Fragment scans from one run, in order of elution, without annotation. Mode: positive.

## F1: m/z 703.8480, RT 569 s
79.0632	11.9
80.0675	5.5
87.0434	20.0
99.0794	21.8
101.0941	17.1
108.0843	33.4
115.0771	28.7
117.0914	100.0
137.1061	11.1
157.1239	24.2
166.1276	11.1
175.1332	55.9
233.1761	21.4
283.2656	12.0
291.2209	5.7
365.1278	6.3
437.4500	5.5
458.3263	6.0

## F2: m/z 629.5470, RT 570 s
85.1015	5.4
90.0641	4.0
99.0370	4.0
101.0586	4.3
111.0809	4.2
118.0846	4.1
121.0999	4.1
122.0714	4.9
179.1821	5.1
185.0174	4.3
196.0721	4.0
266.2542	3.8
283.0359	3.8
283.1216	4.1
313.1586	4.0
318.1205	4.6
347.2630	4.2
629.5455	100.0

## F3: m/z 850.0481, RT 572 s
85.0647	7.1
137.1083	5.0
147.0590	6.7
157.1178	5.8
174.9968	4.6
175.9927	8.1
185.9524	6.4
228.9077	11.0
245.9389	12.4
246.9215	4.6
283.2629	8.8
299.9287	5.9
431.9508	7.2
523.9494	5.0
675.9791	18.1
808.0040	100.0
808.9944	17.0
850.0519	6.0

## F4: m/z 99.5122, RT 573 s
80.9389	14.1
80.9775	30.2
83.9956	22.4
88.0035	82.3
89.0016	38.0
97.0101	100.0
98.0054	38.0

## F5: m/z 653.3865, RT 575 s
99.0442	2.6
161.0121	2.6
197.1143	2.9
228.9031	2.6
246.0726	2.9
251.1758	2.6
263.2414	3.2
264.2710	5.7
271.1140	2.7
325.2805	3.7
337.1071	29.5
338.1074	17.3
339.1084	2.9
396.8719	3.1
607.3649	3.2
634.6415	2.7
650.4628	3.5
653.3897	100.0

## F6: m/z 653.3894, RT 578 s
109.0950	3.4
119.9549	3.4
126.1310	3.6
190.1736	4.1
199.0571	3.6
211.0895	4.0
216.0619	3.6
225.0415	3.7
264.2475	3.5
290.9069	3.9
311.1475	3.5
337.1059	53.3
338.1068	18.0
339.1136	5.9
384.3976	3.6
407.2822	4.1
444.9780	3.6
653.3903	100.0

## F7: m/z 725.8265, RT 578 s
87.0414	8.6
99.0799	13.9
108.0854	14.1
117.0907	13.8
137.1080	9.9
157.1248	8.1
189.0050	11.6
327.0844	7.4
331.2279	7.5
389.2566	8.8
409.2653	11.0
447.2939	8.1
467.3087	8.8
503.3264	8.5
607.3922	7.6
621.4194	8.7
679.4603	9.7
725.8282	100.0

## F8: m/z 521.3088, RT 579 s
97.0648	3.5
109.1002	3.5
149.0447	5.4
169.0518	3.1
210.0208	3.6
223.0676	7.0
224.0630	6.6
225.0405	4.8
236.1498	2.9
281.0534	3.8
299.0631	14.4
300.0598	4.2
301.0649	6.0
415.0357	3.9
459.9966	2.9
519.2856	3.7
519.4042	3.3
521.3118	100.0

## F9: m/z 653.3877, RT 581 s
115.0749	3.0
123.0794	3.9
147.1176	3.9
179.1046	3.3
223.0621	4.6
227.0948	2.9
247.2546	3.6
258.9407	3.1
264.2653	4.8
265.2503	5.6
299.0641	2.9
306.2788	3.4
311.2855	5.1
331.1393	3.5
337.1076	31.6
338.1094	9.9
525.4287	4.2
653.3856	100.0

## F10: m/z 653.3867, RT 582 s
99.1174	2.8
110.0650	3.0
111.0425	4.7
127.1041	2.9
183.0917	2.7
263.1345	3.3
264.2772	9.3
265.2716	4.5
287.1581	3.1
309.2815	2.8
317.0741	3.1
331.1393	3.2
337.1049	54.8
338.1163	5.0
349.3688	3.9
541.2610	3.3
650.4314	3.0
653.3894	100.0

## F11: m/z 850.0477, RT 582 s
153.1274	6.1
175.9866	6.0
227.9270	15.4
228.9110	12.2
243.9430	6.0
245.9339	8.3
246.9248	12.6
250.9063	7.0
283.2628	8.5
325.3236	6.0
655.9775	7.8
675.9833	14.8
684.6508	10.1
685.6509	7.8
795.5544	6.7
808.0007	100.0
809.0004	19.2
810.0078	13.0

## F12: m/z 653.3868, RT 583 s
117.0939	2.5
137.0073	2.6
137.0581	4.0
157.0822	2.8
183.0615	2.5
186.0872	3.0
264.2691	3.4
265.2728	3.9
315.1404	2.7
337.1063	32.1
338.1107	7.4
360.0419	2.5
372.7945	2.4
581.2916	2.9
632.6306	4.1
634.6128	2.4
651.3104	4.0
653.3876	100.0

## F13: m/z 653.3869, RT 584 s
79.0647	3.5
99.0840	2.8
114.0720	3.2
123.0403	5.6
139.0431	3.4
140.9817	3.0
148.9592	2.8
257.1419	4.5
264.2670	6.1
265.2775	3.7
299.1154	2.6
307.1558	3.8
337.1082	24.0
337.1524	2.6
338.1069	3.7
619.6188	2.7
650.4424	3.2
653.3884	100.0

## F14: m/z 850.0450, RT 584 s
175.9896	6.6
227.9301	5.4
236.9589	5.3
245.9420	12.2
246.9221	8.1
248.9213	8.7
283.2685	6.4
299.9214	13.1
371.0958	5.0
543.9652	6.7
563.9778	7.8
675.9402	8.5
675.9764	11.1
676.9893	6.6
808.0034	100.0
808.9988	15.9
810.0072	6.1
850.0436	9.2

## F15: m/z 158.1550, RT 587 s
76.9318	7.1
82.0394	4.2
100.0750	15.9
102.0902	12.0
103.0944	9.9
109.1001	6.4
115.9639	22.6
120.9652	8.1
125.0635	11.3
126.9661	11.3
131.0650	9.2
141.0872	11.7
158.1567	100.0

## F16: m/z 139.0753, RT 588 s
80.9302	7.1
85.0258	9.1
98.9646	9.6
116.9696	9.4
121.0983	10.1
123.0805	8.9
139.0771	100.0

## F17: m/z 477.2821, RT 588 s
97.9674	5.0
111.0838	12.4
114.9649	4.7
130.0163	5.2
132.1006	4.5
151.0681	5.2
166.0921	7.0
168.9436	4.0
190.9610	5.5
203.0157	10.9
223.1370	6.5
249.1035	4.7
254.9839	4.3
277.1448	4.2
277.1768	6.3
328.7676	5.0
390.9603	4.3
477.2834	100.0

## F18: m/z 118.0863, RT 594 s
76.9313	12.0
77.9337	7.8
87.9523	9.9
118.0848	100.0

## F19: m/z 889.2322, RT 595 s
140.0644	19.1
221.0839	23.9
225.0420	55.1
239.0934	25.7
248.9921	23.9
268.9812	23.5
281.0473	32.3
285.0108	23.9
299.0597	80.1
300.0558	20.6
341.0242	21.0
355.0706	100.0
357.0689	22.8
359.0275	36.4
426.1494	20.6
429.0557	31.2
429.0926	41.6
430.0919	21.0

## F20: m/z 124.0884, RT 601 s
81.0710	0.5
83.0611	3.1
105.9546	1.9
107.0618	1.4
124.0884	100.0

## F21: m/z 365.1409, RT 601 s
84.8660	4.5
90.9777	100.0
147.0798	5.6
158.9653	78.2
159.9711	3.7
176.9793	4.2
184.8899	6.6
226.9524	14.8
227.9587	10.5
243.0993	3.5
250.0965	7.2
252.8495	4.8
252.8850	12.5
252.9427	3.7
253.0407	3.8
253.9341	4.2
309.1008	3.8
365.1420	56.2

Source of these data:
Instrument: maXis
Run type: blank
Dataset: CMI - UVA Fecal Metabolomics 10.11.2018
MassIVE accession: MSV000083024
